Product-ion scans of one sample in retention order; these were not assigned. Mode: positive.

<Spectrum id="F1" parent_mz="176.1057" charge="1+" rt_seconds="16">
<mz>82.0533 83.0617 88.0231 93.0457 94.0531 95.0507 95.0608 107.0868 108.0698 120.0574 121.1026 122.0619 134.0731 135.0332 135.0793 150.0551 161.0843 176.1058</mz>
<intensity>29 6 8 3 13 8 12 4 11 8 4 6 26 9 50 100 7 43</intensity>
</Spectrum>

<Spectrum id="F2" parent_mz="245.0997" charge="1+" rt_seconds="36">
<mz>85.0298 88.1135 97.0663 101.0610 112.0772 113.0611 114.0916 124.0773 127.0405 134.0830 142.0329 155.0717 161.0130 163.0402 168.0679 178.0520 186.9931 199.0253 201.0089 215.0919 219.0202 245.0994</mz>
<intensity>15 19 16 6 14 15 24 13 6 21 6 6 6 5 20 18 6 6 11 5 7 100</intensity>
</Spectrum>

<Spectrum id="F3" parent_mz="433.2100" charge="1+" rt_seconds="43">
<mz>83.0505 85.0297 111.0457 129.0557 155.0702 156.0734 163.0404 173.0807 178.0523 179.0557 193.0878 208.0641 217.1106 219.0207 219.1060 237.1120 245.0002 263.0077 389.1880 433.2075</mz>
<intensity>9 3 14 3 100 11 5 23 8 4 3 7 16 6 6 14 6 11 9 38</intensity>
</Spectrum>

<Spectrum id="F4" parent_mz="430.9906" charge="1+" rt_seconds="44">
<mz>90.9491 104.9649 122.0978 122.9742 155.0703 170.9763 172.9897 173.0833 178.0499 184.9556 188.9849 191.0026 198.9718 202.9635 216.9792 217.1104 239.0036 242.9626 252.0501 266.9997 296.9751 310.9912</mz>
<intensity>18 34 15 24 93 36 67 18 100 14 29 14 18 25 75 15 14 14 72 20 15 21</intensity>
</Spectrum>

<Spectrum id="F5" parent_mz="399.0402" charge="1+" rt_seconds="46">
<mz>105.0705 122.0983 157.0364 159.0501 163.0390 177.0608 185.0321 186.9940 203.0399 219.0211 221.0543 225.0645 244.9968 247.0344 263.0071 279.0392 297.0456 305.0201 315.0603 323.0307 341.0428 367.0201</mz>
<intensity>43 47 24 100 91 46 39 33 43 40 30 32 58 38 86 25 43 31 25 34 29 31</intensity>
</Spectrum>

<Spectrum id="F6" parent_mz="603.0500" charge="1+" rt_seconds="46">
<mz>157.0199 163.0402 173.0146 175.0304 186.9930 193.0401 201.0101 205.0039 218.9985 219.0210 220.0237 226.9882 237.0320 244.9968 263.0071 264.0144 313.0259 327.0450 415.0270 416.0314 424.9543 433.0366</mz>
<intensity>4 3 15 14 5 3 38 7 6 64 4 3 10 50 100 11 3 3 32 4 3 3</intensity>
</Spectrum>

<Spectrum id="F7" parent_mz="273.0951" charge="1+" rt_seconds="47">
<mz>105.0048 139.0045 157.0148 169.0874 171.0157 173.0143 182.9986 185.0310 186.9930 189.0261 199.0113 201.0086 205.0028 217.0205 219.0199 227.1752 228.1825 243.0021 244.9998 257.0164 263.0116 273.0937</mz>
<intensity>30 8 8 11 8 22 7 9 11 9 31 11 7 16 19 67 25 32 9 10 32 100</intensity>
</Spectrum>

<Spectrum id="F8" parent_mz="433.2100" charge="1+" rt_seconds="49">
<mz>83.0505 85.0296 111.0457 155.0702 156.0757 173.0810 178.0517 179.0556 193.0883 217.1071 219.1052 237.1126 263.0120 389.1873 433.2071</mz>
<intensity>8 3 13 100 14 26 3 3 4 14 7 13 6 8 37</intensity>
</Spectrum>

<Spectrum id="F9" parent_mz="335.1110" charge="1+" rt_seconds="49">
<mz>105.0712 122.0977 129.0562 137.0624 159.8286 163.0287 163.0411 173.0266 185.0443 205.8881 275.0927</mz>
<intensity>31 33 27 15 15 18 91 100 34 16 15</intensity>
</Spectrum>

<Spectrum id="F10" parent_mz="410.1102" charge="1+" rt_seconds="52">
<mz>88.0950 101.8525 107.0247 109.0300 127.0401 135.0458 163.0390 203.0549 231.0128 248.0567 366.0689 378.8670 410.1070</mz>
<intensity>3 3 3 3 5 6 45 6 5 36 5 5 100</intensity>
</Spectrum>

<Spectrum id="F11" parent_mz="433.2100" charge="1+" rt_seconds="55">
<mz>83.0505 111.0457 127.0765 155.0702 156.0758 163.0404 173.0809 178.0498 179.0561 179.0717 191.1080 193.0886 208.0633 217.1071 219.1046 237.1123 252.0533 253.0577 366.0837 389.1889 433.2069</mz>
<intensity>7 14 3 100 8 6 19 12 3 4 4 3 3 15 8 11 6 8 6 10 35</intensity>
</Spectrum>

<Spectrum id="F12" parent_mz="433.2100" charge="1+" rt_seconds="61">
<mz>83.0505 85.0295 111.0444 155.0702 156.0760 163.0415 173.0809 177.0936 178.0524 179.0553 180.0138 191.1096 193.0871 198.0253 217.1068 219.1049 237.1127 252.0535 253.0554 389.1859 433.2085</mz>
<intensity>9 3 11 100 10 11 21 6 8 3 3 6 5 7 15 9 17 6 3 7 34</intensity>
</Spectrum>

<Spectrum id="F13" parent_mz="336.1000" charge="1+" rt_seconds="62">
<mz>75.9309 85.0296 113.0608 129.0556 135.0447 163.0391 175.0871 233.0826 279.0432 288.1002</mz>
<intensity>6 11 6 8 7 100 8 8 7 6</intensity>
</Spectrum>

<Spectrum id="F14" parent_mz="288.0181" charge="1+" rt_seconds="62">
<mz>132.9826 143.0031 150.9914 158.9738 161.0144 163.0413 165.9972 169.0042 176.9871 181.9897 200.0035 200.9844 201.9899 202.9882 218.9980 224.0005 242.0106 249.0282 265.0060 267.0386 272.0485 285.0484</mz>
<intensity>11 6 35 42 11 31 14 16 18 63 15 100 12 12 16 20 28 38 20 46 11 28</intensity>
</Spectrum>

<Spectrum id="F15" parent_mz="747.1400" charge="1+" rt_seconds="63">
<mz>79.9911 158.8518 163.0388 185.0240 215.0553 231.0109 232.0175 237.0077 255.0209 273.0301 377.0909 378.0930 393.0460 411.0634 422.4319 429.0754 430.0769 598.3620</mz>
<intensity>4 3 80 18 5 100 4 12 5 6 30 6 45 9 5 7 5 5</intensity>
</Spectrum>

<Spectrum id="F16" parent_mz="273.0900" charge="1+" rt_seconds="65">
<mz>79.0562 84.9777 87.0450 89.8879 111.0456 124.9924 143.0035 147.8835 161.0138 163.0410 169.0348 185.0151 187.0476 197.0328 210.0650 215.0414 217.1068 249.0314 250.0352 267.0428 268.0445</mz>
<intensity>9 8 26 8 10 10 40 8 59 49 100 21 51 12 9 15 18 40 15 67 17</intensity>
</Spectrum>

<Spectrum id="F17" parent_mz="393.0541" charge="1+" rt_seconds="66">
<mz>135.0442 145.0302 149.0233 150.0268 163.0389 164.0443 185.0214 231.0111 232.0180 237.0096 393.0518</mz>
<intensity>10 9 30 14 100 7 9 62 5 4 6</intensity>
</Spectrum>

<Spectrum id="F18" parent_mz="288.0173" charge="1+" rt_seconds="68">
<mz>143.0034 150.9911 158.9741 161.0141 163.0410 165.9972 176.9841 181.9899 184.9924 200.0011 200.9844 201.9896 202.9877 218.9965 224.0003 242.0108 249.0281 265.0025 267.0055 267.0431 285.0493 288.0197</mz>
<intensity>10 13 33 9 17 11 14 59 7 12 100 10 8 15 22 20 27 16 7 36 13 9</intensity>
</Spectrum>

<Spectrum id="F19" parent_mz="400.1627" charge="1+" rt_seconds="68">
<mz>127.0400 135.0456 145.0302 163.0389 164.0448 177.0548 194.0836 212.0935 225.0167 275.0943</mz>
<intensity>4 4 13 100 11 27 3 3 4 3</intensity>
</Spectrum>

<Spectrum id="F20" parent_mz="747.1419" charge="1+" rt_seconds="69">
<mz>163.0390 164.0443 185.0213 215.0550 230.9901 231.0112 232.0169 237.0103 273.0330 377.0836 393.0527 394.0553 411.0656 429.0790 729.1445</mz>
<intensity>72 4 17 7 5 100 7 8 3 22 51 10 8 10 4</intensity>
</Spectrum>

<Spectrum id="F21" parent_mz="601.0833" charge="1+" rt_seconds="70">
<mz>145.0301 163.0389 164.0447 200.9883 234.9709 252.9835 276.9830 303.0006 330.9955 336.1051 354.9939 391.0177 409.0212 410.0284 415.8702 427.0426 429.0780 474.9171</mz>
<intensity>11 100 14 4 5 14 4 14 6 3 4 6 42 5 3 11 4 3</intensity>
</Spectrum>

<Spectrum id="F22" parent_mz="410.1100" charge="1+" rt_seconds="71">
<mz>85.0296 130.8473 136.0583 159.8972 163.0412 165.0592 185.0447 203.0527 248.0527 249.0593 339.9219 410.1060</mz>
<intensity>2 1 2 2 15 2 10 12 32 2 2 100</intensity>
</Spectrum>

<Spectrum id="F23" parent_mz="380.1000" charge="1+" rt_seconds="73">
<mz>135.0453 145.0296 163.0389 185.0449 200.0333 218.0425 237.0094 380.0951</mz>
<intensity>2 4 41 7 2 15 2 100</intensity>
</Spectrum>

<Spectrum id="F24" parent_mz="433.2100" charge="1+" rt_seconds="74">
<mz>83.0506 85.0298 111.0444 155.0702 156.0759 163.0390 173.0813 177.0929 191.1084 193.0890 208.0639 217.1072 219.1019 237.1122 272.1171 389.1889 390.1924 433.2085</mz>
<intensity>10 5 13 100 9 11 22 6 6 9 9 13 11 22 6 6 3 32</intensity>
</Spectrum>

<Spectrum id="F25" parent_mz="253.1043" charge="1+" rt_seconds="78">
<mz>85.1023 87.0447 98.9764 101.0611 158.9976 169.0365 172.0967 173.1028 177.0096 186.1150 186.9928 187.0473 194.0813 205.0057 208.0634 213.9254 230.9841 232.9292 248.9962 250.9410 253.1066</mz>
<intensity>3 56 5 9 5 10 100 14 9 12 5 4 4 11 18 10 5 5 4 3 4</intensity>
</Spectrum>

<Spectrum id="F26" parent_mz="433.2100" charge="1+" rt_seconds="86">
<mz>83.0499 85.0297 111.0457 127.0769 135.0455 153.0560 155.0702 156.0737 163.0413 173.0812 177.0934 179.0720 191.1064 193.0861 198.0225 208.0606 217.1069 219.1019 237.1119 272.0263 389.1882 433.2102</mz>
<intensity>14 6 14 6 6 3 100 11 13 21 8 3 16 12 11 10 16 17 34 8 5 31</intensity>
</Spectrum>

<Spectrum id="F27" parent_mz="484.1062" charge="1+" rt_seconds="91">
<mz>84.0295 93.1315 102.0918 163.0405 185.0419 203.0553 216.7581 230.0450 248.0529 249.0589 302.1985</mz>
<intensity>4 3 38 14 31 7 4 6 100 16 4</intensity>
</Spectrum>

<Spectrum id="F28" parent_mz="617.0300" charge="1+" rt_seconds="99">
<mz>131.0017 132.9827 145.0303 149.0123 150.9934 158.9987 163.0390 164.0448 169.0020 177.0069 207.0208 209.0001 220.9971 237.0072 255.0216 264.9869 273.0330 283.0024 335.0009 436.9969 454.9977 456.0089</mz>
<intensity>17 10 10 17 33 18 100 11 14 30 9 13 19 58 28 41 18 21 11 13 61 12</intensity>
</Spectrum>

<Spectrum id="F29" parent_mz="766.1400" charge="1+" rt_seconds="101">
<mz>145.0299 163.0390 164.0425 185.0243 185.0447 186.0476 203.0524 231.0114 231.0513 232.0152 233.0160 393.0437 394.0468 395.0478 396.0914 397.0959</mz>
<intensity>3 100 14 14 62 6 12 60 37 13 17 11 11 12 61 13</intensity>
</Spectrum>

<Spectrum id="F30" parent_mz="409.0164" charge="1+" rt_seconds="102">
<mz>75.8828 127.0407 145.0294 163.0388 173.0889 185.0302 185.0451 203.0528 229.1232 237.0103 248.0525</mz>
<intensity>4 6 9 77 4 7 31 37 23 8 100</intensity>
</Spectrum>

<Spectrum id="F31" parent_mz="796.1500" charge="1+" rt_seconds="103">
<mz>163.0391 164.0444 185.0420 191.0561 203.0530 231.0472 234.9734 252.9833 264.0508 425.1868 426.1007 427.1040 427.2005</mz>
<intensity>30 6 47 12 11 28 6 10 4 6 100 19 3</intensity>
</Spectrum>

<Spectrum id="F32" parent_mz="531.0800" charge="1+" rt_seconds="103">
<mz>145.0301 163.0390 177.0546 221.0628 223.0779 231.0321 233.0631 249.0545 250.0603 251.0718 267.0698 277.0498 278.0554 279.0684 295.0599 296.0639 305.0487 313.0750 323.0550 324.0579 341.0717</mz>
<intensity>7 36 20 7 4 7 4 30 4 13 9 31 6 3 100 22 4 3 81 15 3</intensity>
</Spectrum>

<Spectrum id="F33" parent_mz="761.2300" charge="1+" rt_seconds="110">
<mz>145.0303 150.0550 163.0390 166.0499 177.0573 178.0498 179.0562 180.0680 194.0450 196.0605 208.0604 209.0668 212.0556 224.0553 225.0620 226.0710 231.0111 242.0655 391.0983 393.0506 409.1098 409.1834</mz>
<intensity>4 8 11 16 8 100 10 4 21 33 35 4 9 33 4 7 14 8 4 4 7 9</intensity>
</Spectrum>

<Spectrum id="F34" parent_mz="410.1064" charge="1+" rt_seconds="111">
<mz>145.0302 147.0455 163.0412 177.0573 185.0420 203.0526 204.0583 229.1237 230.0447 230.1249 231.1026 248.0295 248.0528 249.0559 249.1132 266.9863</mz>
<intensity>7 4 9 12 34 100 4 15 6 3 18 5 97 15 8 4</intensity>
</Spectrum>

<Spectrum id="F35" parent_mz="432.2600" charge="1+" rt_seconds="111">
<mz>83.0507 89.0613 111.0459 125.0980 133.0879 149.0984 155.0727 173.0836 177.0912 179.0732 191.1098 191.1463 193.0892 207.1416 208.0640 209.1194 209.1572 217.1109 219.1054 224.0592 226.0749 237.1163</mz>
<intensity>17 20 16 12 17 24 100 20 16 11 16 15 22 29 99 11 62 19 30 34 22 57</intensity>
</Spectrum>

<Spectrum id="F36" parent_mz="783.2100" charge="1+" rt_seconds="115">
<mz>185.0421 203.0554 218.0460 231.0474 248.0570 380.0952 381.1061 396.0978 409.1836 410.1066 410.1934 411.1175 411.1648 411.2047 412.2091 426.1000 427.1142</mz>
<intensity>31 8 11 17 11 100 13 8 19 53 6 9 5 35 5 29 9</intensity>
</Spectrum>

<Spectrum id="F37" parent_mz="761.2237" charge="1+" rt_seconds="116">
<mz>150.0549 166.0500 178.0499 179.0533 180.0659 194.0448 196.0605 197.0666 207.1382 208.0604 209.0638 212.0586 224.0552 226.0710 242.0660</mz>
<intensity>10 11 100 11 5 12 36 3 4 48 6 5 18 12 4</intensity>
</Spectrum>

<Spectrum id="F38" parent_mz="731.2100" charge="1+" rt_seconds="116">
<mz>150.0549 166.0499 178.0499 179.0535 194.0448 196.0604 197.0636 212.0552</mz>
<intensity>9 13 100 10 14 32 3 5</intensity>
</Spectrum>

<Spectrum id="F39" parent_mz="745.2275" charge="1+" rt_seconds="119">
<mz>150.0550 166.0500 178.0499 179.0532 180.0659 194.0447 196.0604 208.0604 209.0638 226.0708</mz>
<intensity>9 5 100 10 7 6 27 77 8 14</intensity>
</Spectrum>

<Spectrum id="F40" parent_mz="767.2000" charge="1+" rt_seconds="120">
<mz>185.0419 218.0425 248.0529 380.0949 381.0982 409.1833 410.1057 410.1818 411.1085 411.1586 411.1996 412.2087</mz>
<intensity>11 7 18 83 16 10 100 4 19 9 24 3</intensity>
</Spectrum>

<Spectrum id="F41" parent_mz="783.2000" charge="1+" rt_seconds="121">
<mz>185.0421 191.0584 203.0523 218.0426 231.0475 248.0529 380.0951 381.0988 382.1064 396.0894 409.1826 410.0280 410.1058 410.1945 411.1209 411.1628 411.2032 412.2115 426.1013 427.1149 443.0253</mz>
<intensity>34 4 7 10 14 14 100 21 3 8 27 3 81 7 17 4 41 4 32 5 4</intensity>
</Spectrum>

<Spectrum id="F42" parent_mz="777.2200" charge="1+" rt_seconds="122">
<mz>110.0604 123.0443 137.0471 138.0551 153.0544 166.0499 167.0535 178.0498 181.0369 194.0448 195.0482 196.0604 197.0636 208.0604 212.0553 213.0584 224.0552 225.0589 226.0715 242.0657</mz>
<intensity>4 4 5 4 5 79 7 26 12 90 9 74 5 16 34 4 100 12 5 29</intensity>
</Spectrum>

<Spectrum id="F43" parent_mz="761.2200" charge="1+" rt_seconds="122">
<mz>150.0549 166.0498 178.0498 179.0532 180.0664 194.0447 196.0603 197.0635 207.1377 208.0603 209.0636 212.0553 224.0551 226.0710 242.0655</mz>
<intensity>10 12 100 11 3 13 38 4 4 44 5 6 19 8 4</intensity>
</Spectrum>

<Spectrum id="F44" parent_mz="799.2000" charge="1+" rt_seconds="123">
<mz>185.0421 186.0451 191.0554 203.0525 231.0474 232.0508 246.0364 396.0901 411.1615 426.1004 427.1036 495.0834</mz>
<intensity>72 5 11 14 45 4 4 15 3 100 20 3</intensity>
</Spectrum>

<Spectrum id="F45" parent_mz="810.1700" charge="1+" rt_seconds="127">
<mz>145.0304 177.0547 185.0421 186.0479 191.0551 199.0391 203.0524 218.0446 224.0589 231.0476 426.1005 427.1046</mz>
<intensity>7 23 66 3 13 5 15 3 8 42 100 21</intensity>
</Spectrum>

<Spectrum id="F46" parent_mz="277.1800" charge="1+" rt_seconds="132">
<mz>84.9602 87.0446 102.9717 123.1172 171.1254 172.0967 173.1004 202.1069</mz>
<intensity>16 52 3 3 6 100 11 4</intensity>
</Spectrum>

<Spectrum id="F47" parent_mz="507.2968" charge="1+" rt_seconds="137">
<mz>84.0821 112.1136 119.0493 120.0574 143.1563 155.1178 212.1792 243.2179 265.0857 266.0894 271.1083 311.1026 329.1131 336.1598 347.0832 347.1234 419.1956 436.2325 450.2392 464.2625 476.2555 507.2966</mz>
<intensity>3 7 10 7 3 15 5 11 33 7 5 8 23 4 3 52 4 3 5 2 8 100</intensity>
</Spectrum>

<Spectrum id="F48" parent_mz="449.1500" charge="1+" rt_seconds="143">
<mz>137.0235 137.0473 181.0367 196.0604 209.0809 224.0553 225.0588 242.0657 287.0550 299.0549 329.0652 353.0657</mz>
<intensity>5 4 6 24 5 100 14 8 5 9 7 4</intensity>
</Spectrum>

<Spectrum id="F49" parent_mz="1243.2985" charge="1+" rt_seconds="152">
<mz>331.0999 633.1425 634.1457 635.1647</mz>
<intensity>16 100 33 3</intensity>
</Spectrum>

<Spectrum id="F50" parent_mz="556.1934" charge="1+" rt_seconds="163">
<mz>279.0758 293.0970 295.1073 321.0879 323.1077 339.0974 353.1135 367.0923 368.0981 399.1184 400.1222 401.1289</mz>
<intensity>5 5 9 4 3 9 6 14 7 100 29 5</intensity>
</Spectrum>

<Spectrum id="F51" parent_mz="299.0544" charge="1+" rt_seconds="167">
<mz>81.0713 84.0819 99.0454 101.0245 102.0925 105.0712 107.0867 123.1170 137.0245 143.0958 145.0513 162.0793 165.0207 183.0292 202.1072 214.0682 250.1543 272.0917 299.0548</mz>
<intensity>7 2 1 1 2 1 1 11 1 5 6 1 7 10 14 1 1 9 100</intensity>
</Spectrum>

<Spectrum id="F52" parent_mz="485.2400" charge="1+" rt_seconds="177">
<mz>81.0710 95.0870 97.0297 107.0865 109.1017 123.1185 125.1576 127.0398 155.1451 227.0553 271.0466 278.1400 289.0564 339.0538 340.0644 381.2295 399.2413 403.0380 439.2368 441.2446 442.2496 485.2356</mz>
<intensity>1 1 1 1 1 1 1 1 1 1 3 1 1 2 1 1 4 1 1 17 5 100</intensity>
</Spectrum>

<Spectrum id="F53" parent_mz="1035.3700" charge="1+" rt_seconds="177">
<mz>85.0298 135.1185 211.1722 287.0550 299.0547 300.0580 311.0540 323.0548 325.0709 329.0645 339.0920 353.0721 367.0811 368.0917 369.0677 395.0760 396.0809 413.0864 414.0903 431.0968 432.1007 433.1168</mz>
<intensity>12 5 5 9 48 8 7 7 11 11 8 9 20 5 6 42 9 61 14 100 24 5</intensity>
</Spectrum>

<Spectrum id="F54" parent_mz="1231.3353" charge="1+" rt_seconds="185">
<mz>85.0294 287.0584 299.0555 315.0493 316.0580 327.0525 329.0692 339.0886 367.0820 368.0870 395.0761 396.0879 409.1000 413.0863 414.0979 427.1031 428.1096 431.0979 432.1081 445.1111 463.1256 464.1310</mz>
<intensity>7 7 47 38 7 8 16 16 44 8 100 19 16 50 19 27 5 64 6 29 40 13</intensity>
</Spectrum>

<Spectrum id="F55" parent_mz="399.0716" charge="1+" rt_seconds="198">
<mz>81.0710 123.1184 149.0618 167.0727 181.0885 202.1102 311.0222 311.0547 312.0585 337.0706 338.0742 399.0709</mz>
<intensity>3 8 7 7 8 7 3 60 11 99 27 100</intensity>
</Spectrum>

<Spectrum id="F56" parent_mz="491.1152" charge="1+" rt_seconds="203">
<mz>119.0866 127.0406 265.1018 287.0594 293.0921 299.0548 300.0589 311.1030 327.0531 329.0717 337.0855 339.0981 349.0774 367.0816 377.0700 381.1050 395.0763 396.0840 407.1083 409.0920 413.0872 414.0898</mz>
<intensity>5 9 12 13 18 100 18 20 7 10 5 13 10 22 9 12 39 5 10 21 68 16</intensity>
</Spectrum>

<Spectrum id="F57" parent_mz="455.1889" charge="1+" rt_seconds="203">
<mz>81.0710 83.0000 84.0825 85.0296 87.0455 89.0608 123.1179 127.0398 151.1130 158.1704 158.8788 202.1105 301.1233 455.1886</mz>
<intensity>2 1 1 2 1 1 2 1 1 1 1 1 1 100</intensity>
</Spectrum>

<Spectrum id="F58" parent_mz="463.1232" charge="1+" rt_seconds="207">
<mz>81.0712 99.0453 109.0296 123.1179 127.0399 133.0665 149.0608 153.1293 303.0553 313.0365 313.0703 314.0737 315.0525 323.0542 324.0653 339.0553 351.0557 369.0597 395.0759 396.0793 409.1001 413.0931</mz>
<intensity>7 3 4 3 6 7 6 7 13 7 100 23 4 35 9 8 8 14 92 23 10 10</intensity>
</Spectrum>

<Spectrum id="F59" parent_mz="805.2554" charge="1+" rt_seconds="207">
<mz>93.0704 97.0289 315.0555 331.0811 332.0844 343.0875 507.1128</mz>
<intensity>4 6 3 100 20 5 11</intensity>
</Spectrum>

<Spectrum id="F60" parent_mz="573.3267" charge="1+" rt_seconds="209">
<mz>81.0711 85.0298 95.0869 99.0454 107.0867 109.0300 109.1027 121.1030 123.1181 127.0406 164.8563 268.8452 269.0490 323.0929 339.0532 411.0779 527.3273 528.3146 573.3245</mz>
<intensity>2 4 2 1 2 5 2 1 2 2 1 1 1 1 2 2 6 1 100</intensity>
</Spectrum>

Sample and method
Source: Zea mays
Acquired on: Q-Exactive
This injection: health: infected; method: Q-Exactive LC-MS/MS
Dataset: 3D-Maize I
Keywords: Maize, Metabolomics, LC-MS/MS
Accession: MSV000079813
